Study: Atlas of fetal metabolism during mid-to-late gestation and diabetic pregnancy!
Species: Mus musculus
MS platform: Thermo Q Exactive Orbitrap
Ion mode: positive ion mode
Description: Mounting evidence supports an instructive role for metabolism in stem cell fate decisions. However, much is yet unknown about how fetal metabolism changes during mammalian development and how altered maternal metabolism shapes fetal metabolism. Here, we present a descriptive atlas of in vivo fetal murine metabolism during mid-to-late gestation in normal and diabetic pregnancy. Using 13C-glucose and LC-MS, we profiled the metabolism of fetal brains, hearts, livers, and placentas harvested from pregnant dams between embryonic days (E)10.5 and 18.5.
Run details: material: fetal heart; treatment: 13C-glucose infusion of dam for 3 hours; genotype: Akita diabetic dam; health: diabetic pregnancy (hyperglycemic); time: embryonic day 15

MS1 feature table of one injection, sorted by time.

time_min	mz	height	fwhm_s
10.19	201.9731	1.1e4	17
10.19	162.9292	1.1e4	17
10.19	180.9042	9.7e3	17
10.19	122.0066	6.9e3	14
10.19	206.0555	6.2e3	14
10.25	340.0808	4.6e4	17
10.25	329.0381	2.7e4	21
10.25	128.9538	1.9e4	24
10.25	524.1522	1.4e4	14
10.25	291.0689	1.2e4	21
10.25	256.0591	1.0e4	17
10.25	177.9577	9.2e3	68
10.25	428.2757	7.0e3	51
10.25	96.9578	6.9e3	14
10.25	142.1228	6.1e3	21
10.31	257.1535	1.2e5	77
10.31	746.0979	1.8e4	24
10.31	254.1613	1.7e4	31
10.31	243.1377	1.1e4	78
10.31	667.1696	1.1e4	14
10.31	103.0872	8.8e3	41
10.36	250.0511	1.5e5	24
10.36	315.1585	1.4e5	37
10.36	112.0874	6.9e4	75
10.36	238.0382	6.0e4	17
10.36	330.1701	2.9e4	111
10.36	315.1858	1.9e4	14
10.36	157.0973	1.7e4	184
10.36	333.0865	1.6e4	100
10.36	367.1462	1.6e4	27
10.36	339.1401	1.5e4	21
10.36	117.0703	1.2e4	254
10.36	321.1291	1.2e4	24
10.36	679.1047	1.2e4	13
10.36	349.1356	1.2e4	24
10.36	320.1091	1.1e4	13
10.36	212.3413	1.0e4	34
10.36	447.3470	9.8e3	119
10.36	171.0881	9.7e3	65
10.36	249.1963	8.5e3	352
10.36	279.0936	8.4e3	47
10.42	651.1102	1.4e5	20
10.42	164.1284	1.4e5	20
10.42	212.0617	1.0e5	146
10.42	657.1244	8.3e4	20
10.42	212.1058	8.3e4	124
10.42	256.1656	7.6e4	402
10.42	213.0946	6.9e4	40
10.42	824.2478	6.8e4	17
10.42	669.0796	6.0e4	17
10.42	70.5708	5.8e4	13
10.42	146.1654	5.7e4	24
10.42	382.2008	5.5e4	24
10.42	919.7379	4.8e4	13
10.42	632.1332	4.7e4	17
10.42	590.0898	4.6e4	17
10.42	240.1425	4.0e4	402
10.42	383.2177	4.0e4	219
10.42	643.1243	3.9e4	13
10.42	147.1130	3.8e4	24
10.42	399.1447	3.4e4	27
10.42	326.0569	2.5e4	17
10.42	375.2240	2.3e4	13
10.42	153.2882	2.2e4	17
10.42	673.0924	2.1e4	17
10.42	212.1748	1.8e4	31
10.42	846.2297	1.7e4	13
10.42	439.2111	1.6e4	17
10.42	186.1240	1.6e4	51
10.42	692.1101	1.5e4	17
10.42	244.1180	1.3e4	108
10.42	223.0965	1.3e4	410
10.42	139.1232	1.3e4	125
10.42	278.2116	1.2e4	380
10.42	209.0692	1.1e4	24
10.42	198.1127	1.0e4	125
10.42	238.1802	1.0e4	146
10.42	211.8483	1.0e4	24
10.42	198.1239	1.0e4	162
10.42	173.0811	9.5e3	317
10.42	150.0268	9.2e3	101
10.42	173.1172	8.8e3	430
10.42	354.2850	8.3e3	79
10.42	196.1181	8.3e3	374
10.42	462.1464	8.3e3	23
10.42	144.1385	8.0e3	86
10.42	183.1019	8.0e3	354
10.42	104.0595	8.0e3	72
10.42	220.1823	7.9e3	397
10.42	217.1798	7.8e3	196
10.42	202.1076	7.4e3	151
10.42	104.0826	7.3e3	37
10.42	218.1388	7.1e3	226
10.42	353.2071	6.9e3	97
10.42	232.1183	6.8e3	30
10.47	276.1959	1.1e5	587
10.47	277.1032	1.0e5	17
10.47	298.1875	9.8e4	17
10.47	612.1281	9.5e4	20
10.47	613.1797	9.4e4	23
10.47	749.0812	5.3e4	24
10.47	212.0140	4.9e4	24
10.47	968.2237	3.9e4	13
10.47	168.9899	3.1e4	20
10.47	322.0772	3.0e4	20
10.47	487.2134	2.6e4	17
10.47	134.9667	2.5e4	20
10.47	176.0921	2.2e4	51
10.47	212.0787	2.2e4	41
10.47	484.1171	2.2e4	13
10.47	237.1962	2.1e4	483
10.47	362.0693	1.8e4	13
10.47	211.0032	1.7e4	20
10.47	195.0255	1.7e4	17
10.47	186.0165	1.7e4	13
10.47	691.1361	1.6e4	17
10.47	654.1123	1.6e4	13
10.47	710.2206	1.6e4	27
10.47	228.1961	1.5e4	281
10.47	156.1022	1.3e4	138
10.47	771.0617	1.3e4	20
10.47	116.1074	1.3e4	71
10.47	252.0295	1.2e4	20
10.47	166.0865	1.0e4	89
10.47	288.2533	9.2e3	260
10.47	215.1639	9.2e3	380
10.47	333.1690	8.7e3	61
10.47	415.2114	8.5e3	252
10.47	170.1291	8.2e3	27
10.47	226.1077	8.1e3	98
10.47	370.2339	7.8e3	92
10.47	286.2014	7.3e3	104
10.47	200.1284	6.8e3	108
10.53	263.0875	1.4e5	16
10.53	212.1773	5.2e4	30
10.53	248.0766	3.2e4	13
10.53	556.1384	3.0e4	13
10.53	755.0950	2.7e4	23
10.53	342.2022	1.7e4	84
10.53	316.1620	1.5e4	64
10.53	423.1832	1.4e4	41
10.53	190.9720	1.3e4	17
10.53	122.0604	9.3e3	64
10.53	200.1839	9.1e3	421
10.53	112.0510	9.0e3	62
10.53	133.0611	8.4e3	65
10.53	201.1126	8.0e3	338
10.53	180.1021	7.7e3	107
10.53	188.0921	7.3e3	65
10.53	187.0968	7.2e3	62
10.53	225.1232	6.7e3	30
10.59	733.1090	1.6e5	16
10.59	388.1098	1.0e5	16
10.59	775.2126	9.3e4	27
10.59	249.0719	5.7e4	17
10.59	831.0768	3.9e4	17
10.59	212.1170	2.1e4	37
10.59	205.1299	1.8e4	27
10.59	245.0772	1.7e4	13
10.59	79.0136	1.7e4	13
10.59	285.0696	1.2e4	13
10.59	135.0807	8.5e3	104
10.59	262.2380	7.6e3	37
10.59	190.1569	7.5e3	13
10.59	173.1287	7.2e3	350
10.59	189.1487	6.9e3	69
10.64	252.9773	4.6e4	13
10.64	212.0115	3.1e4	55
10.64	133.0280	2.9e4	13
10.64	212.0756	1.7e4	27
10.64	212.0697	1.7e4	37
10.64	271.0537	1.2e4	17
10.64	144.9346	7.2e3	13
10.64	230.1751	6.8e3	117
10.64	202.1442	6.6e3	87
10.64	152.0934	6.4e3	27
10.69	137.9836	6.8e4	23
10.69	212.1313	6.1e4	23
10.69	212.0644	5.4e4	37
10.69	257.9326	4.6e4	17
10.69	260.0015	4.2e4	20
10.69	262.8881	4.1e4	20
10.69	176.9617	3.9e4	27
10.69	158.9127	2.9e4	23
10.69	218.9751	2.6e4	23
10.69	183.9655	2.5e4	20
10.69	240.9060	2.2e4	13
10.69	316.9517	1.8e4	23
10.69	244.0236	1.7e4	20
10.69	193.9884	1.7e4	27
10.69	277.0323	1.4e4	24
10.69	292.9422	1.4e4	13
10.69	627.2017	1.3e4	20
10.69	278.8620	1.3e4	13
10.69	236.9854	1.2e4	17
10.69	294.0587	1.2e4	20
10.69	290.0727	1.2e4	13
10.69	202.9976	1.1e4	20
10.69	397.1027	1.0e4	17
10.69	259.0218	9.8e3	17
10.69	240.1711	8.1e3	34
10.69	200.2012	7.9e3	152
10.69	368.2575	7.2e3	44
10.69	99.0559	6.1e3	77
10.69	185.1175	5.8e3	63
10.75	198.9437	4.0e4	30
10.75	164.9207	3.8e4	24
10.75	616.1773	2.7e4	73
10.75	354.0262	2.3e4	27
10.75	201.1599	2.2e4	69
10.75	240.9153	1.7e4	20
10.75	240.9569	1.7e4	24
10.75	318.8927	1.5e4	24
10.75	224.9791	1.4e4	17
10.75	299.0139	1.0e4	24
10.75	223.9451	7.1e3	17
10.75	79.0143	6.5e3	59
10.75	178.9864	6.0e3	77
10.75	276.9207	5.5e3	31
10.81	502.0026	1.4e5	24
10.81	506.9590	4.8e4	24
10.81	484.9759	4.7e4	24
10.81	444.0318	4.5e4	27
10.81	262.8974	1.9e4	24
10.81	528.9412	1.3e4	20
10.81	547.9722	1.2e4	27
10.81	466.0135	1.1e4	20
10.81	357.1770	1.0e4	24
10.81	297.9071	9.9e3	20
10.81	239.9228	9.4e3	17
10.81	523.9721	9.1e3	24
10.81	180.8948	8.9e3	20
10.81	184.1336	8.6e3	309
10.81	152.0708	6.3e3	24
10.86	215.0163	1.0e5	17
10.86	210.0613	2.9e4	20
10.86	230.9905	2.1e4	14
10.86	228.1707	1.7e4	24
10.86	229.1546	1.4e4	58
10.86	563.9497	1.2e4	20
10.86	410.0313	1.2e4	77
10.86	174.1603	9.1e3	14
10.86	316.9612	8.6e3	60
10.86	183.1495	7.0e3	14
10.86	300.9837	6.2e3	38
10.86	271.2268	6.0e3	70
10.86	216.1960	5.1e3	21
10.86	380.8945	4.3e3	60
10.92	368.0412	7.0e4	17
10.92	390.0232	3.2e4	17
10.92	385.0677	2.8e4	17
10.92	357.2265	1.4e4	24
10.92	236.9990	1.3e4	21
10.92	340.2229	1.3e4	24
10.92	177.9577	1.0e4	70
10.92	357.2313	8.7e3	17
10.92	297.0568	8.6e3	24
10.92	213.1222	8.2e3	55
10.92	264.0717	7.1e3	14
10.92	195.9686	6.7e3	64
10.92	226.1802	5.7e3	66
10.98	606.0846	4.2e4	21
10.98	628.0674	1.0e4	14
10.98	91.0544	4.8e3	74
11.03	344.1849	2.9e4	17
11.03	177.0612	1.4e4	25
11.03	176.9238	8.3e3	64
11.03	207.1341	7.4e3	17
11.03	358.0299	6.1e3	46
11.03	183.9750	6.1e3	60
11.03	319.8984	6.0e3	53
11.03	205.0045	5.4e3	53
11.09	155.0792	4.7e4	21
11.09	341.0033	4.4e4	35
11.09	163.1079	3.1e4	28
11.09	322.9927	2.1e4	32
11.09	158.9222	2.0e4	70
11.09	240.9251	1.8e4	67
11.09	134.0945	1.2e4	25
11.09	243.1580	1.1e4	25
11.09	384.9673	9.7e3	28
11.09	70.0660	5.8e3	21
11.09	216.1599	5.8e3	38
11.15	218.9843	5.1e4	80
11.15	483.9920	2.6e4	28
11.15	362.9852	2.5e4	39
11.15	262.9071	1.7e4	70
11.15	133.1140	1.5e4	25
11.15	180.9042	1.3e4	67
11.15	297.9165	1.0e4	64
11.15	198.9057	8.7e3	67
11.15	133.1380	6.3e3	25
11.15	340.8842	5.1e3	50
11.21	189.1348	1.5e5	25
11.21	142.9483	1.5e5	74
11.21	164.9302	6.0e4	70
11.21	217.9503	4.7e4	74
11.21	203.0069	3.4e4	77
11.21	306.0931	1.9e4	14
11.21	201.9730	1.5e4	74
11.21	328.0751	8.7e3	14
11.21	219.1341	7.4e3	25
11.21	185.9906	5.7e3	39
11.21	116.1074	5.5e3	43
11.21	156.9908	3.7e3	18
11.27	205.1186	6.0e3	18
11.27	258.1564	4.7e3	21
11.27	199.1321	4.6e3	25
11.27	226.0979	4.4e3	32
11.27	161.0923	4.3e3	25
11.33	424.1020	4.1e4	18
11.33	183.1106	3.2e4	21
11.33	372.2163	2.1e4	25
11.33	205.0927	1.5e4	21
11.33	446.0842	1.3e4	14
11.33	161.1064	1.0e4	18
11.33	300.8916	9.5e3	64
11.33	162.1257	8.0e3	21
11.33	159.1242	4.8e3	64
11.33	376.0178	4.8e3	36
11.33	188.1396	4.5e3	14
11.33	389.0455	4.5e3	43
11.33	161.1230	4.5e3	14
11.33	371.0137	4.5e3	29
11.39	137.0712	1.3e5	25
11.39	466.1128	2.4e4	18
11.39	354.0360	1.8e4	74
11.39	281.0872	8.9e3	18
11.39	206.1394	3.8e3	28
11.45	220.9254	3.6e4	74
11.45	203.1507	1.0e4	25
11.45	218.8957	7.3e3	57
11.45	370.0005	6.6e3	70
11.45	212.9860	5.8e3	39
11.45	274.1762	5.0e3	53
11.45	226.9366	4.7e3	39
11.51	239.9324	2.4e4	67
11.51	178.9032	8.2e3	67
11.51	296.9615	5.7e3	53
11.51	187.1080	5.3e3	74
11.51	115.0758	4.5e3	46
11.57	242.9995	1.2e4	67
11.57	304.9369	1.1e4	60
11.57	238.8987	9.2e3	60
11.57	222.9210	9.1e3	57
11.57	78.9564	5.5e3	53
11.57	152.0934	3.7e3	28
11.63	603.0243	2.6e4	18
11.63	255.0977	1.6e4	35
11.63	223.9545	1.5e4	67
11.63	625.0064	1.2e4	14
11.63	274.0571	1.0e4	70
11.63	202.0688	9.3e3	53
11.63	714.5595	6.3e3	53
11.63	261.1917	6.0e3	21
11.63	251.9782	5.7e3	60
11.63	244.0336	5.4e3	43
11.63	296.0514	5.2e3	46
11.63	140.9592	4.6e3	28
11.63	203.0530	4.2e3	32
11.69	598.0684	5.9e4	18
11.69	257.1803	3.5e4	25
11.69	144.9276	3.2e4	70
11.69	203.9560	2.9e4	67
11.69	261.1211	2.1e4	108
11.69	186.9443	1.5e4	64
11.69	405.0096	1.2e4	14
11.69	242.9071	1.0e4	60
11.69	186.9121	9.9e3	64
11.69	254.1699	8.7e3	22
11.69	268.8935	7.4e3	43
11.69	346.9819	5.6e3	39
11.69	118.1009	4.1e3	39
11.69	432.0132	4.1e3	39
11.75	209.0691	3.4e4	53
11.75	202.9219	3.3e4	64
11.75	168.9462	2.2e4	64
11.75	356.0060	8.5e3	53
11.75	375.9380	7.7e3	67
11.75	184.9203	7.4e3	46
11.75	215.0766	7.0e3	70
11.75	233.1500	6.7e3	18
11.75	239.9643	6.7e3	60
11.75	400.8875	6.7e3	46
11.75	194.0984	4.4e3	22
11.80	322.9101	6.8e3	46
11.80	351.9375	6.6e3	46
11.80	244.9331	5.6e3	25
11.80	313.9836	5.2e3	28
11.80	246.2431	4.9e3	43
11.80	374.9037	4.8e3	35
11.80	200.1648	4.7e3	35
11.80	143.0487	4.5e3	36
11.87	523.9986	2.4e4	34
11.87	268.1633	1.1e4	18
11.87	369.1240	1.1e4	18
11.87	116.0023	7.5e3	81
11.87	391.9608	6.5e3	60
11.87	100.0399	5.8e3	60
11.87	260.1720	5.6e3	14
